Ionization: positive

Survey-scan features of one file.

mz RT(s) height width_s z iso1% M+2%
594.598 1031 6.7e1 8 - - -
550.539 1031 5.7e1 7 1 55 -
610.638 1031 5.1e1 5 - - -
401.295 1031 3.8e1 3 - - -
522.502 1031 3.7e1 11 - - -
553.554 1031 3.4e1 17 - - -
512.525 1031 3.4e1 15 - - -
628.587 1031 3.0e1 6 - - -
112.088 1031 1.9e1 15 - - -
645.600 1031 1.8e1 5 - - -
590.567 1032 6.1e1 33 - - -
581.590 1032 3.6e1 11 - - -
589.543 1032 3.0e1 8 - - -
341.940 1032 2.5e1 12 - - -
670.611 1032 2.0e1 4 - - -
928.604 1032 1.8e1 5 - - -
733.546 1032 1.6e1 4 - - -
592.589 1032 6.9e1 16 - - -
622.628 1032 6.5e1 2 - - -
567.580 1032 3.1e1 6 - - -
638.666 1032 3.0e1 3 - - -
619.456 1032 2.9e1 9 - - -
313.248 1032 2.9e1 5 - - -
597.618 1032 2.8e1 17 - - -
748.548 1032 2.7e1 4 - - -
535.503 1032 2.5e1 3 - - -
532.492 1032 2.5e1 5 - - -
663.670 1033 2.4e1 6 - - -
484.402 1033 2.2e1 6 - - -
552.547 1034 5.5e1 6 - - -
646.623 1034 4.9e1 7 - - -
688.204 1034 4.0e1 6 - - -
674.660 1034 3.9e1 5 - - -
565.558 1034 3.4e1 5 - - -
581.581 1034 3.2e1 6 - - -
496.486 1034 2.9e1 3 - - -
649.647 1034 2.9e1 6 - - -
575.422 1034 2.2e1 10 - - -
682.631 1034 2.1e1 4 - - -
506.466 1034 2.1e1 5 - - -
509.486 1034 2.0e1 7 - - -
102.094 1034 1.8e1 12 - - -
493.448 1034 1.6e1 4 - - -
618.601 1034 5.8e1 22 - - -
441.305 1034 4.6e1 8 - - -
712.243 1034 3.7e1 7 - - -
445.322 1034 3.6e1 8 - - -
539.543 1034 3.3e1 15 - - -
714.236 1034 2.4e1 3 - - -
525.526 1034 2.2e1 6 - - -
536.522 1035 4.5e1 17 - - -
662.656 1035 4.2e1 13 - - -
548.518 1035 3.9e1 9 - - -
676.672 1035 3.6e1 11 - - -
421.332 1035 2.5e1 7 - - -
570.482 1035 2.3e1 4 - - -
713.236 1035 2.1e1 7 - - -
562.537 1035 5.4e1 22 - - -
413.269 1035 3.6e1 7 - - -
690.169 1035 2.6e1 7 - - -
610.630 1036 5.1e1 4 - - -
443.335 1036 4.8e1 15 1 26 -
540.552 1036 4.5e1 19 - - -
524.517 1036 4.1e1 4 - - -
526.534 1036 3.9e1 11 1 36 -
513.431 1036 2.6e1 5 - - -
555.576 1036 2.2e1 11 - - -
406.337 1036 2.2e1 4 - - -
518.477 1036 2.1e1 5 - - -
380.346 1036 1.7e1 7 - - -
702.567 1036 1.6e1 3 - - -
620.621 1036 6.4e1 15 - - -
550.531 1036 4.8e1 4 - - -
593.592 1036 4.0e1 15 - - -
666.695 1036 2.7e1 4 - - -
597.626 1036 2.7e1 7 - - -
598.624 1036 2.6e1 5 - - -
473.362 1036 2.4e1 3 - - -
544.490 1036 1.8e1 10 - - -
408.368 1036 1.8e1 3 - - -
664.668 1037 3.8e1 3 - - -
102.131 1037 3.3e1 20 - - -
688.677 1037 3.3e1 8 2 110 -
587.523 1037 2.8e1 4 - - -
577.400 1037 2.4e1 7 - - -
480.464 1037 2.1e1 4 - - -
684.652 1037 1.9e1 9 - - -
542.565 1037 1.9e1 6 - - -
588.548 1037 4.8e1 8 - - -
686.439 1037 4.4e1 3 - - -
616.587 1037 4.1e1 6 - - -
605.580 1037 3.4e1 5 - - -
1004.258 1037 2.3e1 7 1 91 -
721.548 1037 2.2e1 5 - - -
528.550 1037 1.8e1 5 - - -
564.552 1038 6.1e1 3 - - -
399.318 1038 4.1e1 6 - - -
583.606 1038 2.5e1 3 - - -
537.511 1038 2.3e1 4 - - -
591.571 1038 3.5e1 10 - - -
